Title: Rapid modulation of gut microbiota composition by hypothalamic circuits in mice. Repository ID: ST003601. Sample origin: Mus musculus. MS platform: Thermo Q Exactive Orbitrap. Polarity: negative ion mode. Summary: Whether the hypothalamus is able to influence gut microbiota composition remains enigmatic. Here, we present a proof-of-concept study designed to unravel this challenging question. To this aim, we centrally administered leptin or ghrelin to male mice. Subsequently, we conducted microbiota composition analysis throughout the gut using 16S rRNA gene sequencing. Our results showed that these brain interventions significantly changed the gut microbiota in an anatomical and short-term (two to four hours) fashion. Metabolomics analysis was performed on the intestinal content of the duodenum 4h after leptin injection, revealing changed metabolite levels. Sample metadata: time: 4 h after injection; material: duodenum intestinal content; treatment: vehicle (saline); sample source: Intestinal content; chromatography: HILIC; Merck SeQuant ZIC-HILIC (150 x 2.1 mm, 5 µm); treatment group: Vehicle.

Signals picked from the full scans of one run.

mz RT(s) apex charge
177.0237 159 1.3e5 -
84.9437 159 1.2e5 -
276.0545 159 1.2e5 -
68.2532 159 1.1e5 -
513.2523 159 1.1e5 -
178.0276 159 1.0e5 -
124.0715 159 8.5e4 -
72.9933 159 8.4e4 -
229.0098 159 8.0e4 -
369.2147 159 7.7e4 -
205.0722 159 7.2e4 -
362.1648 159 6.5e4 -
727.5306 159 6.4e4 -
231.0627 159 6.2e4 -
137.0004 159 6.2e4 -
69.0095 159 5.9e4 -
171.0674 159 5.2e4 -
316.1517 159 5.0e4 -
158.0107 159 4.6e4 -
115.0162 159 4.4e4 -
188.0573 162 2.5e5 -
492.2965 162 2.1e5 -
150.9927 162 6.8e4 -
233.0128 165 3.6e5 -
179.0030 165 2.8e5 -
293.0776 165 1.9e5 -
244.0288 165 1.6e5 -
244.0464 165 1.4e5 -
309.1014 165 1.1e5 -
419.2288 165 7.9e4 -
91.0126 165 4.2e4 -
320.0624 165 3.5e4 -
164.0132 168 7.9e5 -
134.0506 168 5.5e5 -
162.0572 168 2.9e5 -
191.0319 168 2.7e5 -
166.0101 168 2.2e5 -
174.0417 168 2.1e5 -
129.0338 168 1.7e5 -
138.0572 168 1.6e5 -
312.0312 168 1.1e5 -
287.0077 168 1.0e5 -
507.2229 168 9.2e4 -
358.1623 168 8.6e4 -
261.0072 172 5.3e5 -
175.0258 172 3.8e5 -
160.8431 172 2.1e5 -
162.8402 172 2.0e5 -
278.0994 172 1.8e5 -
154.0158 172 1.4e5 -
307.1396 172 1.3e5 -
256.9939 172 7.7e4 -
335.0232 172 5.3e4 -
164.8372 172 5.2e4 -
160.8981 172 5.2e4 -
151.9999 172 5.2e4 -
228.9008 172 3.7e4 -
344.0399 175 5.3e5 -
251.0598 175 1.8e5 -
336.1489 175 1.5e5 -
509.2754 175 1.4e5 -
328.1878 175 1.3e5 -
401.1821 175 1.1e5 -
166.0477 175 1.1e5 -
331.0130 175 1.0e5 -
136.8929 175 5.7e4 -
209.0676 175 4.7e4 -
243.9680 175 4.6e4 -
165.0237 178 7.9e5 1
129.0207 178 6.2e5 -
183.0070 178 5.8e5 -
159.0309 178 4.8e5 -
267.0752 178 4.2e5 -
294.0942 178 4.1e5 -
185.0044 178 1.8e5 -
443.1924 178 1.3e5 -
219.9925 178 1.2e5 -
91.9905 178 1.2e5 -
278.1066 178 7.5e4 -
229.0097 178 7.1e4 -
295.0309 178 5.5e4 -
194.9895 178 3.9e4 -
209.0493 178 3.8e4 -
242.0229 181 8.6e5 -
147.0311 181 5.2e5 -
182.9829 181 4.0e5 -
269.0412 181 3.1e5 -
244.0194 181 2.3e5 -
145.0631 181 2.0e5 -
228.9827 181 1.8e5 -
111.9764 181 1.0e5 -
303.0026 181 9.6e4 -
744.3757 181 9.2e4 -
148.0627 181 4.3e4 -
755.5275 181 3.8e4 -
318.9321 185 2.8e5 -
136.9926 185 2.6e5 -
387.1661 185 2.2e5 -
136.0528 185 6.0e4 -
106.0058 185 3.7e4 -
